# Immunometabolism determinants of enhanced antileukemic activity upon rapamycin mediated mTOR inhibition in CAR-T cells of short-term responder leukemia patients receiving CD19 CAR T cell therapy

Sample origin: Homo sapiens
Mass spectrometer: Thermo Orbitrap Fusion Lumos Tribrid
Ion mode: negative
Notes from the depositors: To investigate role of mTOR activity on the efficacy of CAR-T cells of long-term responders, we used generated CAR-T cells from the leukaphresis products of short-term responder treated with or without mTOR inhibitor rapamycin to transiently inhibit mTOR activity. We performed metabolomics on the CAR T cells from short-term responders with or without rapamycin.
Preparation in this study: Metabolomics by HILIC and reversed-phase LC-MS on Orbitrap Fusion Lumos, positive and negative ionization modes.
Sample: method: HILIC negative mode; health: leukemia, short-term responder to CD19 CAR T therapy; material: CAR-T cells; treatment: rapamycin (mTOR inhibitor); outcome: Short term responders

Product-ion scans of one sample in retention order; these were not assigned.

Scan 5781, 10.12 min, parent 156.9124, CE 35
"M/Z","Height"
"59.014","100"
"96.976","1"
"112.922","5"

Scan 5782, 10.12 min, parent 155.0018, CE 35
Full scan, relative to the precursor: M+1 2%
"M/Z","Height"
"59.014","100"
"76.970","2"

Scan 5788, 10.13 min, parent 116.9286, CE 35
"M/Z","Height"
"59.014","63"
"60.017","4"
"85.066","4"
"100.926","100"

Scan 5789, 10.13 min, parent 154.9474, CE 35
"M/Z","Height"
"59.014","100"
"76.970","2"
"94.980","1"
"154.947","3"

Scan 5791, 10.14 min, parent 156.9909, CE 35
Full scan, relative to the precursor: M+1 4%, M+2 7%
"M/Z","Height"
"59.014","100"
"96.976","2"
"112.922","5"

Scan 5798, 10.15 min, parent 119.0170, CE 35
"M/Z","Height"
"59.014","100"

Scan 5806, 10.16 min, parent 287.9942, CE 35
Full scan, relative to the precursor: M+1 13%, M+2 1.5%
"M/Z","Height"
"59.014","100"
"143.952","3"
"203.973","3"
"227.973","2"

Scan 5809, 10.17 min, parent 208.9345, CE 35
"M/Z","Height"
"44.998","32"
"59.014","81"
"68.996","100"
"112.986","31"
"154.948","22"

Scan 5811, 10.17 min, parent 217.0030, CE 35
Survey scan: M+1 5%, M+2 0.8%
"M/Z","Height"
"59.014","100"
"119.017","1"
"132.982","1"
"174.992","7"
"217.002","2"

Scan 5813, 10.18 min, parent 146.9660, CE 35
"M/Z","Height"
"61.988","100"

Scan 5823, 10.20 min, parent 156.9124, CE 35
"M/Z","Height"
"59.014","100"
"96.976","2"
"112.922","7"

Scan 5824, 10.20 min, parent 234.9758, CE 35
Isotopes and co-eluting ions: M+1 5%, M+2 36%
"M/Z","Height"
"45.993","1"
"59.014","6"
"61.988","100"

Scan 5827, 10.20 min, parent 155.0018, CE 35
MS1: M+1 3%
"M/Z","Height"
"59.014","100"
"76.970","2"

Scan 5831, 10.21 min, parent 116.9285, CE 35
"M/Z","Height"
"59.014","7"
"73.029","2"
"75.008","4"
"99.925","100"
"116.928","53"

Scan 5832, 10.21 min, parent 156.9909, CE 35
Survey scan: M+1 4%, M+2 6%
"M/Z","Height"
"59.014","100"
"96.976","2"
"112.922","7"

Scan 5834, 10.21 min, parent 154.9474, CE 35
"M/Z","Height"
"59.014","100"
"76.970","2"
"94.980","1"
"154.947","3"

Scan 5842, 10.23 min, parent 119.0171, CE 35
"M/Z","Height"
"59.014","100"

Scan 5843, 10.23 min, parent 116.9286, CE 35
"M/Z","Height"
"44.056","3"
"59.014","64"
"96.874","4"
"100.926","100"
"109.845","4"

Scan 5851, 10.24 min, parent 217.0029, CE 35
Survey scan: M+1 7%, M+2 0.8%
"M/Z","Height"
"59.014","100"
"119.017","1"
"132.982","2"
"174.992","6"
"217.003","2"

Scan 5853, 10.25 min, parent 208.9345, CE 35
"M/Z","Height"
"44.998","13"
"50.905","12"
"59.014","48"
"68.995","100"
"82.871","16"
"83.949","11"
"99.084","11"
"112.985","31"
"115.075","12"
"154.947","18"

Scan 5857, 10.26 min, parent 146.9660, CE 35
"M/Z","Height"
"61.988","100"

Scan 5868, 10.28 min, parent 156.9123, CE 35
"M/Z","Height"
"59.014","100"
"78.965","1"
"96.976","3"
"112.922","8"

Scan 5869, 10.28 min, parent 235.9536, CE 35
"M/Z","Height"
"45.993","1"
"59.014","5"
"61.988","100"

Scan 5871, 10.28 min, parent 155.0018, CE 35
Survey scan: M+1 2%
"M/Z","Height"
"59.014","100"
"76.970","2"

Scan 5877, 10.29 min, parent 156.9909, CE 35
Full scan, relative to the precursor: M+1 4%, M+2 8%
"M/Z","Height"
"59.014","100"
"76.970","1"
"96.976","3"
"112.922","8"

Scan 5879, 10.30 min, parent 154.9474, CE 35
"M/Z","Height"
"59.014","100"
"76.970","2"
"154.947","3"

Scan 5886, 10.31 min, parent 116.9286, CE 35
"M/Z","Height"
"59.014","8"
"71.050","1"
"73.029","2"
"75.008","4"
"78.966","1"
"99.925","100"
"116.928","51"

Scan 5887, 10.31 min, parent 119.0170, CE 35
"M/Z","Height"
"59.014","100"

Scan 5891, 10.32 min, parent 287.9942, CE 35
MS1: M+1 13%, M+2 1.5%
"M/Z","Height"
"59.014","100"
"143.952","4"
"203.973","3"
"227.973","2"

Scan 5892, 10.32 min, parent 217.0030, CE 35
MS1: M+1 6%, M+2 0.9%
"M/Z","Height"
"59.014","100"
"132.982","1"
"174.992","6"
"217.002","1"

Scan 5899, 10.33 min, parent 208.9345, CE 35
"M/Z","Height"
"41.031","18"
"44.998","29"
"59.014","49"
"68.996","100"
"92.996","25"
"112.985","52"
"154.947","29"
"166.187","18"

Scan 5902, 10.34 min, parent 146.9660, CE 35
"M/Z","Height"
"61.988","100"

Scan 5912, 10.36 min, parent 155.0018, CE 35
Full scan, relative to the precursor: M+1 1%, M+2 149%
"M/Z","Height"
"59.014","100"
"76.970","2"

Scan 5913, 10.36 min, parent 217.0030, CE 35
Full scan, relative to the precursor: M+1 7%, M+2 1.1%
"M/Z","Height"
"59.014","100"
"132.982","2"
"174.992","7"
"217.003","2"

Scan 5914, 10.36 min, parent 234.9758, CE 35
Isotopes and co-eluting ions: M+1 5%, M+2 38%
"M/Z","Height"
"59.014","4"
"61.988","100"

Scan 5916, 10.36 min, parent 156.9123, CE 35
"M/Z","Height"
"59.014","100"
"76.970","1"
"78.965","1"
"96.976","4"
"112.922","8"

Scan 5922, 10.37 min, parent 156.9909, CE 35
"M/Z","Height"
"59.014","100"
"78.965","1"
"96.976","4"
"112.922","9"

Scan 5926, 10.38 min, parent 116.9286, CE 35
"M/Z","Height"
"59.014","7"
"71.050","1"
"73.029","2"
"75.008","4"
"99.926","100"
"116.928","48"

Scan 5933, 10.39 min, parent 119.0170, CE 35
"M/Z","Height"
"59.014","100"

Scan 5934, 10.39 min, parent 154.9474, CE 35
"M/Z","Height"
"59.014","100"
"76.970","2"
"154.947","2"

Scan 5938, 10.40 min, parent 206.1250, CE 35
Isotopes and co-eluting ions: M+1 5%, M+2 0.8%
"M/Z","Height"
"59.014","8"
"124.122","100"

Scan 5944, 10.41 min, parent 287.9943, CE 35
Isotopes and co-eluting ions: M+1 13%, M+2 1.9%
"M/Z","Height"
"59.014","100"
"60.017","12"
"112.986","1"
"124.122","7"
"125.125","4"
"143.952","2"
"144.952","2"
"204.974","2"
"207.128","1"
"228.974","2"

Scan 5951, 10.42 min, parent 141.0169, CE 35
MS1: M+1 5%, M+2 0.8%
"M/Z","Height"
"59.014","100"

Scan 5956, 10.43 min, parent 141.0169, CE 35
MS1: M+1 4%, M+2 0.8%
"M/Z","Height"
"59.014","92"
"60.017","100"

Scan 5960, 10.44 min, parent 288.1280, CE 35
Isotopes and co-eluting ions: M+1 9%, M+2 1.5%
"M/Z","Height"
"59.014","23"
"124.122","100"
"141.017","3"
"206.125","10"

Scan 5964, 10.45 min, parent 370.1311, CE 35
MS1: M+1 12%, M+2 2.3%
"M/Z","Height"
"59.014","15"
"124.122","100"
"125.125","2"
"141.017","9"
"206.125","39"
"207.128","1"

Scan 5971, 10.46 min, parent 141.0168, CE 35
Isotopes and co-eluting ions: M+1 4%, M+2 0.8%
"M/Z","Height"
"59.014","99"
"60.017","12"
"61.018","100"

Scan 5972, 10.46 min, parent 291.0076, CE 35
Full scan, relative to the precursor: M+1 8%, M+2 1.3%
"M/Z","Height"
"59.014","100"
"127.001","74"
"141.017","34"

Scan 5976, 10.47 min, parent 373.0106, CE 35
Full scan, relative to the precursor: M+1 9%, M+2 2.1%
"M/Z","Height"
"59.014","68"
"127.001","100"
"128.004","1"
"141.017","74"
"142.020","1"
"209.004","4"
"223.020","1"

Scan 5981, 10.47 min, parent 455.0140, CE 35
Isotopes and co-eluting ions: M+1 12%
"M/Z","Height"
"59.014","50"
"127.001","100"
"128.004","1"
"141.017","99"
"142.020","2"
"209.004","10"
"223.020","7"
"291.007","5"
"305.023","2"

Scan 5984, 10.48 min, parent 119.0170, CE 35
"M/Z","Height"
"59.014","100"

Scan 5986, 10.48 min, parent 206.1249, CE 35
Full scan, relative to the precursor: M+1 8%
"M/Z","Height"
"41.998","3"
"59.014","9"
"124.122","100"

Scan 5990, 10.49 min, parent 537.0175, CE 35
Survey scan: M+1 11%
"M/Z","Height"
"127.001","78"
"128.004","1"
"141.017","100"
"142.020","3"
"209.004","14"
"223.020","12"
"291.007","19"
"305.023","9"
"373.010","2"

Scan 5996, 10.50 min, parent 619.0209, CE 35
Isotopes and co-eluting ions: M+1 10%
"M/Z","Height"
"127.001","65"
"141.017","100"
"142.020","2"
"209.004","11"
"223.020","11"
"291.007","23"
"305.023","15"
"373.010","9"
"387.025","4"

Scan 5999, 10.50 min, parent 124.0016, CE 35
"M/Z","Height"
"41.998","100"
"59.014","3"

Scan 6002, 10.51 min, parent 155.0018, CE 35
"M/Z","Height"
"59.014","100"
"73.029","13"
"76.970","1"

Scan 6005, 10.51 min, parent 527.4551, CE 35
"M/Z","Height"
"116.972","30"
"127.283","3"
"134.069","3"
"134.197","3"
"141.016","6"
"161.941","3"
"178.293","10"
"198.975","21"
"223.020","7"
"280.978","62"
"362.981","100"
"363.986","9"
"387.027","6"
"444.983","22"

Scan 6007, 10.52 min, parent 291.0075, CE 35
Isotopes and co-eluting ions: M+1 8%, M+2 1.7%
"M/Z","Height"
"59.014","100"
"60.017","34"
"76.973","3"
"102.903","3"
"127.001","57"
"128.004","41"
"131.959","3"
"133.935","3"
"141.017","13"
"142.020","25"
"146.055","3"
"267.012","3"

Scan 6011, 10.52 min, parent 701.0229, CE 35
"M/Z","Height"
"127.001","52"
"141.017","100"
"142.020","1"
"209.004","10"
"223.019","13"
"291.007","23"
"305.023","18"
"373.009","18"
"387.025","11"
"455.012","2"

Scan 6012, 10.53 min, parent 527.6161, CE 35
"M/Z","Height"
"97.872","13"
"116.972","100"
"137.084","15"
"141.017","31"
"280.977","15"
"313.282","14"
"385.132","12"
"396.816","11"
"428.471","13"

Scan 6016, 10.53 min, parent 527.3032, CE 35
"M/Z","Height"
"91.957","10"
"104.965","9"
"113.872","8"
"116.972","100"
"136.050","8"
"141.016","26"
"141.898","9"
"175.105","10"
"198.976","14"
"280.980","13"
"429.886","8"

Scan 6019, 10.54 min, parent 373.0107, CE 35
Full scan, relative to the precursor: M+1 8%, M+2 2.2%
"M/Z","Height"
"59.014","79"
"60.017","22"
"74.926","6"
"77.005","6"
"83.902","5"
"114.001","6"
"127.001","100"
"127.139","6"
"128.004","41"
"141.017","70"
"142.020","37"
"217.001","5"

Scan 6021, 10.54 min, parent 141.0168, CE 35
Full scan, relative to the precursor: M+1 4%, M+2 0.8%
"M/Z","Height"
"59.014","100"

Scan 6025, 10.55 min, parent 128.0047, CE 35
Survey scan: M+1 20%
"M/Z","Height"
"41.003","2"
"41.998","2"
"43.019","4"
"44.998","64"
"45.993","100"
"46.001","29"
"52.986","2"
"59.014","24"
"60.017","29"
"70.030","2"
"71.014","3"
"84.912","2"
"90.961","2"
"115.129","2"

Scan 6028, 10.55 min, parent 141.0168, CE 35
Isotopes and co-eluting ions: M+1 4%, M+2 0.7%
"M/Z","Height"
"59.014","97"
"60.017","100"

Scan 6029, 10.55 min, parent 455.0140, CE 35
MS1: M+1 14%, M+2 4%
"M/Z","Height"
"59.014","43"
"124.007","2"
"127.001","96"
"128.004","2"
"141.017","100"
"142.020","1"
"209.004","10"
"223.020","8"
"291.007","5"
"305.023","2"

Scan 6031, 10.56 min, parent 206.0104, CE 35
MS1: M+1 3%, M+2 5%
"M/Z","Height"
"59.014","2"
"64.970","1"
"79.957","53"
"80.965","1"
"106.981","1"
"124.007","100"
"124.122","12"

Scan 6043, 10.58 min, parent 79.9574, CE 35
"M/Z","Height"
"41.131","3"
"43.478","3"
"46.178","3"
"48.623","3"
"49.904","3"
"52.132","3"
"61.799","3"
"63.901","3"
"67.675","3"
"79.957","100"

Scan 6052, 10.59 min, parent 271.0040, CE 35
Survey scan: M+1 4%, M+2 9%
"M/Z","Height"
"79.957","10"
"124.007","100"

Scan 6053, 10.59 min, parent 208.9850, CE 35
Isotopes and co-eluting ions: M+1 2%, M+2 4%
"M/Z","Height"
"44.998","59"
"59.014","63"
"61.988","92"
"68.996","2"
"79.957","45"
"81.953","1"
"106.981","1"
"124.007","100"
"127.001","12"
"141.017","1"

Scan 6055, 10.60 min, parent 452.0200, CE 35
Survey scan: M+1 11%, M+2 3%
"M/Z","Height"
"59.014","4"
"79.957","1"
"124.007","100"
"124.122","2"
"141.017","7"
"206.010","40"
"206.125","2"
"288.013","1"

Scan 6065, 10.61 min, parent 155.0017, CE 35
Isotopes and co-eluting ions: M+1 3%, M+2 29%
"M/Z","Height"
"59.014","100"
"73.029","2"
"76.970","2"

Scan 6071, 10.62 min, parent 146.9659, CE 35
"M/Z","Height"
"61.988","100"

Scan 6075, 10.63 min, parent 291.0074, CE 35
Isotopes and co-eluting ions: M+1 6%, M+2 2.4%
"M/Z","Height"
"54.077","2"
"57.020","2"
"58.018","2"
"59.014","100"
"61.988","4"
"64.989","2"
"68.050","2"
"112.045","2"
"127.001","65"
"141.017","35"
"141.085","2"
"179.143","2"
"188.799","2"

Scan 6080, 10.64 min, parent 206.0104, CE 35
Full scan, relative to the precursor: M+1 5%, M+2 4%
"M/Z","Height"
"41.998","2"
"42.921","4"
"42.933","3"
"59.014","19"
"79.957","55"
"116.871","2"
"124.007","100"
"124.122","42"
"139.922","2"

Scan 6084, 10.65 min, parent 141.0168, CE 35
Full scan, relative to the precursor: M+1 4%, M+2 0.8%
"M/Z","Height"
"59.014","100"

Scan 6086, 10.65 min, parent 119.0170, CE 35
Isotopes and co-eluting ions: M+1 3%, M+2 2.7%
"M/Z","Height"
"59.014","100"

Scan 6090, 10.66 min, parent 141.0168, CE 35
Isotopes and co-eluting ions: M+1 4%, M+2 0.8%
"M/Z","Height"
"41.998","1"
"59.014","100"
"60.017","97"

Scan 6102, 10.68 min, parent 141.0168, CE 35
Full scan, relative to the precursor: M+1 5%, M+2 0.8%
"M/Z","Height"
"44.998","12"
"54.075","1"
"57.034","1"
"59.014","100"
"60.017","9"
"61.018","96"
"61.988","7"
"75.975","1"
"77.054","3"
"81.034","1"
"83.050","2"
"97.066","2"
"107.901","1"
"109.885","1"

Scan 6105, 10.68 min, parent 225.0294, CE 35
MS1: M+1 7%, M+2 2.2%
"M/Z","Height"
"59.014","8"
"61.018","2"
"77.054","15"
"141.014","2"
"143.026","100"

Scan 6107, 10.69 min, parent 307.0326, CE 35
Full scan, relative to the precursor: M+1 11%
"M/Z","Height"
"59.014","2"
"77.054","4"
"141.014","1"
"143.026","100"
"225.029","16"

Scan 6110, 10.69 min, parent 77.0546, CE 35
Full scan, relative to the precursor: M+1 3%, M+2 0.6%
"M/Z","Height"
"50.728","2"
"59.014","90"
"77.054","100"

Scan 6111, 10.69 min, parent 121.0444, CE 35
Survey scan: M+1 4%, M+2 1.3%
"M/Z","Height"
"77.054","34"
"78.058","100"
"103.031","6"

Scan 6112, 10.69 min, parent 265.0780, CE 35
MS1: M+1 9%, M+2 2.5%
"M/Z","Height"
"77.054","43"
"102.027","5"
"121.044","100"
"143.026","1"

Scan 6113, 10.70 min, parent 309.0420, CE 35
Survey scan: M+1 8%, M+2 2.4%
"M/Z","Height"
"77.054","7"
"123.003","3"
"141.013","3"
"143.026","100"
"240.048","5"
"307.029","2"
"309.042","11"

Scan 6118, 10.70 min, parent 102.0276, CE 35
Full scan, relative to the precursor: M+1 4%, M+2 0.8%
"M/Z","Height"
"41.998","100"
"56.025","1"
"57.031","1"
"59.014","6"
"102.027","2"

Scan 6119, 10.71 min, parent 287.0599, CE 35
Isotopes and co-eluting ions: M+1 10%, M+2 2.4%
"M/Z","Height"
"59.014","2"
"77.054","39"
"102.027","5"
"121.044","100"
"143.026","4"

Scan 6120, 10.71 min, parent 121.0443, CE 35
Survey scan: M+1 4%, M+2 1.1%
"M/Z","Height"
"77.054","100"
"78.058","9"
"79.059","99"
"104.032","7"

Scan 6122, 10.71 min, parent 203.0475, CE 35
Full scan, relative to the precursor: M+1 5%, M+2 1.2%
"M/Z","Height"
"77.054","100"
"102.027","7"
"121.044","73"
"143.026","2"

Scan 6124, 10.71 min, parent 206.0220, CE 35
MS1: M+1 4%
"M/Z","Height"
"61.988","51"
"77.054","100"
"102.027","8"
"121.044","96"

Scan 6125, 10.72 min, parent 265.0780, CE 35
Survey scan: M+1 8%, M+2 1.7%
"M/Z","Height"
"77.054","58"
"78.058","34"
"102.027","6"
"103.031","4"
"121.044","98"
"122.047","100"
"123.048","1"
"222.283","1"
